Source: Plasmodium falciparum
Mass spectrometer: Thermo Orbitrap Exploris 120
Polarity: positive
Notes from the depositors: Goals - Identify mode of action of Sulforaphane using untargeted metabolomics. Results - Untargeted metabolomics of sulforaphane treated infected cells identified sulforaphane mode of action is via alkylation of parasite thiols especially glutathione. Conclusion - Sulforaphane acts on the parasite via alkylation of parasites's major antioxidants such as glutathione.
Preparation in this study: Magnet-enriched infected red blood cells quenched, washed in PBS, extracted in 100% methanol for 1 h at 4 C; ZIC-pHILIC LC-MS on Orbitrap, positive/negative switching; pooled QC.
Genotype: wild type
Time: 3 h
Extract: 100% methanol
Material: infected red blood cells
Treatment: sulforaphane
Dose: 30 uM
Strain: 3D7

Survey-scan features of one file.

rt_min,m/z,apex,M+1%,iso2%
3.12,763.597,1.5e7,-,-
3.12,87.401,6.0e6,-,-
3.12,87.177,2.8e6,-,-
3.13,760.585,7.4e8,46,-
3.13,786.601,1.3e8,48,-
3.13,735.573,4.7e7,-,-
3.13,84.510,3.5e7,-,-
3.13,704.579,2.1e7,21,-
3.13,720.555,7.5e6,-,-
3.13,87.512,3.0e6,-,-
3.22,224.186,6.9e6,12,-
3.24,207.159,1.9e7,11,-
3.24,251.185,3.5e6,14,-
3.25,400.342,3.2e6,-,-
3.25,496.340,3.0e6,36,-
3.27,87.625,7.0e6,-,-
3.34,340.259,2.3e7,34,-
3.38,679.512,7.1e7,38,8
3.38,75.502,3.3e6,-,-
3.39,453.344,1.9e8,26,3
3.39,470.370,1.0e7,26,-
3.41,373.233,2.4e8,19,2
3.41,599.402,2.9e7,30,-
3.41,530.282,1.6e7,26,-
3.41,476.250,9.6e6,35,-
3.41,239.149,8.2e6,10,-
3.41,636.335,8.0e6,30,-
3.41,361.140,7.6e6,-,-
3.41,372.249,4.5e6,-,-
3.41,413.289,3.1e6,-,-
3.41,355.223,2.9e6,-,-
3.41,500.271,2.7e6,-,-
3.42,462.349,1.2e7,43,-
3.42,697.522,4.8e6,48,12
3.42,750.544,2.9e6,-,-
3.45,227.175,4.0e7,13,-
3.45,369.352,8.3e6,29,4
3.47,84.622,1.5e7,-,-
3.47,736.576,1.2e7,-,-
3.47,87.625,7.7e6,-,-
3.47,743.542,3.8e6,-,-
3.48,84.510,3.1e7,-,-
3.48,349.265,6.6e6,40,-
3.53,178.035,9.1e6,-,-
3.54,87.625,8.7e6,-,-
3.56,84.510,3.3e7,-,-
3.56,760.539,5.1e6,-,-
3.59,212.095,1.8e7,9,-
3.60,87.401,6.1e6,-,-
3.62,84.510,3.2e7,-,-
3.62,730.575,4.5e6,-,-
3.63,716.523,1.2e7,-,-
3.63,87.625,9.3e6,-,-
3.63,742.539,8.0e6,-,-
3.68,87.401,6.0e6,-,-
3.71,745.593,3.7e6,-,-
3.72,87.401,6.1e6,-,-
3.72,87.736,5.1e6,-,-
3.74,87.625,1.0e7,-,-
3.80,734.570,1.0e8,-,-
3.80,84.510,3.2e7,-,-
3.80,178.035,8.0e6,-,-
3.80,744.590,7.8e6,-,-
3.80,81.619,5.0e6,-,-
3.83,84.510,3.1e7,-,-
3.83,212.095,1.8e7,-,-
3.91,81.619,4.6e6,-,-
3.92,87.625,1.1e7,-,-
3.97,212.095,2.0e7,-,-
3.98,717.526,5.7e6,-,-
4.00,84.510,3.2e7,-,-
4.00,744.555,1.6e7,47,-
4.00,87.401,6.0e6,-,-
4.01,774.601,3.6e7,-,-
4.01,812.617,1.6e7,49,-
4.03,84.622,1.4e7,-,-
4.03,87.625,1.3e7,-,-
4.03,87.736,6.3e6,-,-
4.03,769.558,5.4e6,-,-
4.03,776.607,4.5e6,-,-
4.04,84.510,3.1e7,-,-
4.04,748.586,6.7e6,-,-
4.04,636.557,4.1e6,-,-
4.09,81.619,4.6e6,-,-
4.10,679.511,4.0e6,-,-
4.12,638.572,8.1e6,44,-
4.12,749.590,3.3e6,-,-
4.13,775.604,1.7e7,-,-
4.13,752.559,8.2e6,45,-
4.13,612.557,3.8e6,41,-
4.15,87.625,1.4e7,-,-
4.15,768.554,9.6e6,-,-
4.15,87.736,6.4e6,-,-
4.15,87.512,2.8e6,-,-
4.20,84.510,2.6e7,-,-
4.20,814.631,2.9e6,-,-
4.26,212.095,2.0e7,-,-
4.27,87.625,1.4e7,-,-
4.27,87.736,6.4e6,-,-
4.29,746.603,3.8e6,-,-
4.33,79.021,3.6e6,-,-
4.35,84.510,2.5e7,-,-
4.36,789.619,1.5e8,-,-
4.36,718.539,3.0e7,46,-
4.36,791.625,7.9e6,-,-
4.36,87.736,6.7e6,-,-
4.44,788.615,3.1e8,-,-
4.44,84.510,2.3e7,-,-
4.44,87.625,1.4e7,-,-
4.45,790.623,4.1e7,-,-
4.45,811.669,1.0e7,-,-
4.45,178.035,7.4e6,-,-
4.45,720.551,3.0e6,-,-
4.50,79.021,4.2e6,-,-
4.51,84.510,2.2e7,-,-
4.51,648.629,3.6e6,-,-
4.51,764.607,3.1e6,-,-
4.55,84.622,9.4e6,-,-
4.56,79.021,4.4e6,-,-
4.56,816.648,3.2e6,-,-
4.61,812.671,5.0e6,-,-
4.62,720.550,2.7e6,-,-
4.64,178.035,8.8e6,-,-
4.65,802.632,3.5e6,-,-
4.67,79.021,4.9e6,-,-
4.73,84.510,1.7e7,-,-
4.73,87.736,5.8e6,-,-
4.74,178.035,1.0e7,-,-
4.76,84.510,1.5e7,-,-
4.91,79.021,6.4e6,-,-
4.99,79.021,5.6e6,-,-
5.05,178.035,1.5e7,-,-
5.08,84.510,1.0e7,-,-
5.08,90.410,2.8e6,-,-
5.20,114.037,2.8e6,-,-
5.20,90.410,2.7e6,-,-
5.22,79.021,7.0e6,-,-
5.25,178.035,1.9e7,-,-
5.28,87.736,3.1e6,-,-
5.29,84.622,3.8e6,-,-
5.31,178.035,2.1e7,-,-
5.31,90.410,2.7e6,-,-
5.36,130.159,2.7e6,-,-
5.40,874.786,3.0e6,66,-
5.40,898.786,2.8e6,-,-
5.43,876.801,3.7e6,65,22
5.45,130.159,3.4e6,-,-
5.48,84.510,6.8e6,-,-
5.57,788.545,3.1e6,47,-
5.58,114.037,4.1e6,-,-
5.58,90.410,2.8e6,-,-
5.60,178.035,2.7e7,6,9
5.63,79.021,8.3e6,-,-
5.65,130.159,4.1e6,-,-
5.72,401.265,7.3e6,-,-
5.75,81.045,2.7e6,-,-
5.81,790.561,3.2e6,-,-
5.92,87.625,3.6e6,-,-
5.93,79.021,7.0e6,-,-
6.04,788.670,8.4e6,-,-
6.05,785.653,6.4e6,48,-
6.05,732.610,4.9e6,32,-
6.05,759.638,3.1e6,-,-
6.08,701.560,4.2e6,54,-
6.08,801.685,3.7e6,51,-
6.08,841.716,3.5e6,-,-
6.10,703.575,8.6e7,43,9
6.10,813.684,8.0e7,51,-
6.10,815.699,3.5e7,48,13
6.10,787.669,1.8e7,-,-
6.10,731.607,1.0e7,-,-
6.10,675.544,8.1e6,40,8
6.10,79.021,6.5e6,-,-
6.10,689.560,5.9e6,41,-
6.10,75.502,4.5e6,-,-
6.10,78.176,4.1e6,-,-
6.10,90.410,3.7e6,-,-
6.12,428.373,4.5e6,22,-
6.12,426.358,3.1e6,29,-
6.13,75.613,5.9e6,-,-
6.15,400.342,7.8e6,20,-
6.15,524.371,6.1e6,42,-
6.16,453.343,1.9e9,26,4
6.16,387.249,1.7e8,21,2
6.16,470.370,1.0e8,25,3
6.16,75.502,5.1e7,-,-
6.16,613.417,1.8e7,36,8
6.16,480.345,3.3e6,49,-
6.16,522.356,2.8e6,30,-
6.18,679.512,1.1e9,42,9
6.18,227.175,2.4e8,12,1
6.18,696.538,3.8e7,35,9
6.18,75.613,2.2e7,-,-
6.18,202.078,1.2e7,10,-
6.18,524.298,9.6e6,29,-
6.18,496.340,8.7e6,24,-
6.18,475.326,6.6e6,35,-
6.18,482.360,4.4e6,25,-
6.18,75.725,4.2e6,-,-
6.18,466.329,3.9e6,32,-
6.18,454.295,3.7e6,-,-
6.18,482.325,3.3e6,-,-
6.18,680.476,2.7e6,-,-
6.18,680.629,2.7e6,-,-
6.19,79.021,2.8e7,-,-
6.19,453.845,2.2e7,6,-
6.19,526.314,7.5e6,29,-
6.19,905.680,7.5e6,58,24
6.19,355.064,5.7e6,-,-
6.19,701.494,4.5e6,42,-
6.19,636.335,3.9e6,-,-
6.19,371.265,3.3e6,-,-
6.19,124.087,2.9e6,-,-
6.21,476.250,3.1e7,24,-
6.21,530.282,2.6e7,25,-
6.21,599.402,1.7e7,33,8
6.21,298.097,7.7e6,-,-
6.21,123.055,5.8e6,-,-
6.21,332.331,5.7e6,30,-
6.21,372.249,4.2e6,-,-
6.21,526.372,4.1e6,-,-
6.21,298.347,3.3e6,-,-
6.21,304.300,3.1e6,26,-
6.21,598.417,2.8e6,-,-
6.22,340.260,1.1e8,40,-
6.22,615.180,4.3e6,31,-
6.22,413.289,3.5e6,-,-
6.25,761.589,3.6e7,-,-
6.25,735.573,6.3e6,-,-
6.27,84.510,3.7e6,-,-
6.28,774.601,4.2e6,-,-
6.31,178.035,1.2e7,-,-
6.31,84.510,3.3e6,-,-
6.33,130.159,8.0e6,-,-
6.33,782.570,3.4e6,-,-
6.42,170.081,2.0e7,9,-
6.45,75.502,4.0e6,-,-
6.56,118.086,3.1e6,-,-
6.68,247.144,6.5e7,14,1
6.71,188.071,8.5e6,12,-
6.74,171.113,3.1e6,-,-
6.97,75.502,3.5e6,-,-
7.09,302.150,5.2e6,18,-
7.10,75.502,3.5e6,-,-
7.10,343.161,3.3e6,17,-
7.12,178.035,1.6e7,-,-
7.23,299.055,4.6e6,9,13
7.24,414.235,7.3e6,20,-
7.30,218.139,1.3e7,9,-
7.30,171.113,3.2e6,-,-
7.30,90.091,2.8e6,-,-
7.39,373.233,3.3e7,19,-
7.41,241.155,1.3e7,12,-
7.41,114.037,3.2e6,-,-
7.48,343.198,3.6e6,18,-
7.50,229.155,8.0e6,12,-
7.57,349.265,2.9e6,-,-
7.59,213.098,4.5e6,-,-
7.73,166.086,8.8e6,-,-
7.76,655.297,8.5e6,29,5
7.77,417.198,3.1e7,18,2
7.82,166.086,2.2e7,10,-
7.82,404.185,1.6e7,17,4
7.82,224.128,6.7e6,14,-
7.82,276.101,4.2e6,12,-
7.82,75.502,3.6e6,-,-
7.82,120.081,3.3e6,-,-
7.85,262.165,5.1e6,11,-
7.86,239.098,3.2e6,-,-
7.94,137.046,4.5e7,-,-
8.00,137.046,5.9e7,5,-
8.00,440.251,4.8e6,24,-
8.08,239.096,6.4e6,-,-
8.08,737.286,3.9e6,25,-
8.11,132.102,5.3e6,-,-
8.17,835.353,3.0e6,51,-
8.17,86.096,2.8e6,-,-
8.21,239.106,1.8e9,8,-
8.21,477.205,5.6e8,-,-
8.21,204.123,6.6e7,8,1
8.21,479.201,4.7e7,18,2
8.23,953.403,2.2e7,-,-
8.23,240.103,7.2e6,-,-
8.23,834.353,6.3e6,-,-
8.24,479.210,1.1e7,-,-
8.24,239.123,3.3e6,-,-
8.24,239.091,3.0e6,-,-
8.26,370.201,2.4e7,-,-
8.26,239.114,1.5e7,8,10
8.26,717.299,1.0e7,32,-
8.26,955.401,4.5e6,33,-
8.26,477.227,4.4e6,-,-
8.26,239.087,2.9e6,-,-
8.26,239.126,2.9e6,-,-
8.26,477.187,2.8e6,-,-
8.27,716.307,2.5e7,-,-
8.27,239.121,2.9e6,-,-
8.29,132.102,2.9e7,-,-
8.29,202.078,9.2e6,16,-
8.29,86.096,6.1e6,-,-
8.30,478.208,1.0e8,-,-
8.30,241.102,8.2e7,8,-
8.30,239.112,1.2e7,-,-
8.30,241.109,1.2e7,-,-
8.30,240.106,7.6e6,-,-
8.30,239.116,6.5e6,-,-
8.30,834.854,5.0e6,-,-
8.30,371.204,4.1e6,-,-
8.30,477.223,3.7e6,-,-
8.33,715.304,8.9e7,-,-
8.33,953.904,6.4e6,172,-
8.33,79.479,4.3e6,-,-
8.33,239.118,4.1e6,-,-
8.35,477.182,3.4e6,-,-
8.36,239.098,1.2e7,-,-
8.39,118.086,7.4e6,-,-
8.47,118.086,2.6e7,-,-
8.47,261.145,3.8e6,12,-
8.49,450.194,2.2e7,18,8
8.49,284.164,4.9e6,-,-
8.55,239.100,3.4e6,-,-
8.56,118.086,7.6e7,0,1
8.61,118.086,9.1e7,0,-
8.61,119.090,4.6e6,9,-
8.62,132.102,5.9e7,6,-
8.62,187.108,3.8e6,-,-
8.64,384.188,9.2e6,15,-
8.65,132.102,7.2e7,-,-
8.67,75.502,3.3e6,-,-
8.68,86.096,2.1e7,6,-
8.71,132.102,6.5e7,6,-
8.73,118.086,4.3e7,-,-
8.74,75.502,3.4e6,-,-
8.82,188.128,5.2e6,-,-
8.82,214.091,4.0e6,8,-
8.84,178.035,2.0e7,-,-
8.87,114.037,3.5e6,-,-
8.90,188.128,7.2e6,10,-
8.91,187.108,4.5e7,9,-
8.91,90.091,3.1e6,-,-
8.93,150.058,1.9e7,6,5
8.94,171.113,3.0e6,-,-
9.05,178.035,2.0e7,7,-
9.07,205.097,6.8e6,-,-
9.07,485.100,2.7e6,24,-
9.08,485.096,3.4e6,20,12
9.10,188.071,6.1e6,14,-
9.10,114.037,3.2e6,-,-
9.11,485.119,4.8e8,22,13
9.11,217.118,2.3e7,10,1
9.11,969.232,6.8e6,40,29
9.13,475.326,4.1e6,26,6
9.19,104.071,2.9e6,-,-
9.20,198.124,4.0e6,8,-
9.20,696.207,3.8e6,-,-
9.23,507.101,2.7e6,23,-
9.26,171.113,3.1e6,-,-
9.31,104.071,3.5e6,6,-
9.34,130.086,1.7e7,-,-
9.34,171.113,3.0e6,-,-
9.35,75.502,3.1e6,-,-
9.37,203.139,5.4e6,-,-
9.40,130.086,4.1e7,-,-
9.42,118.123,3.3e6,-,-
9.45,213.098,1.5e7,5,-
9.45,341.174,4.8e6,11,4
9.45,131.090,3.1e6,6,-
9.46,203.139,1.1e7,10,-
9.48,118.086,1.8e7,-,-
9.52,130.086,4.6e7,-,-
9.52,172.133,5.5e6,-,-
9.55,118.086,4.2e7,-,-
9.55,241.155,6.1e6,12,-
9.61,212.095,1.0e8,-,-
9.61,72.081,1.4e7,-,-
9.61,172.133,8.8e6,12,-
9.61,116.071,8.1e6,-,-
9.63,118.086,4.8e7,6,1
9.66,118.086,4.8e7,-,-
9.69,224.128,3.7e6,-,-
9.73,262.129,1.5e7,11,-
9.73,229.155,4.7e6,9,-
9.75,117.074,9.5e6,-,-
9.78,116.071,1.7e8,0,-
9.78,344.091,4.4e6,-,-
9.78,118.123,4.2e6,-,-
9.80,117.074,9.1e6,-,-
9.80,70.065,7.0e6,8,-
9.80,327.159,5.8e6,13,5
9.84,116.071,1.7e8,0,-
9.84,255.101,5.7e6,9,5
9.89,162.112,2.0e7,-,-
9.96,160.133,1.1e7,8,-
9.98,146.118,1.8e7,6,-
9.98,701.494,4.6e6,-,-
9.99,162.112,3.6e7,7,1
10.01,385.129,1.2e7,13,4
10.03,327.130,1.5e7,14,1
10.03,118.123,5.7e6,-,-
10.04,596.217,5.7e6,22,8
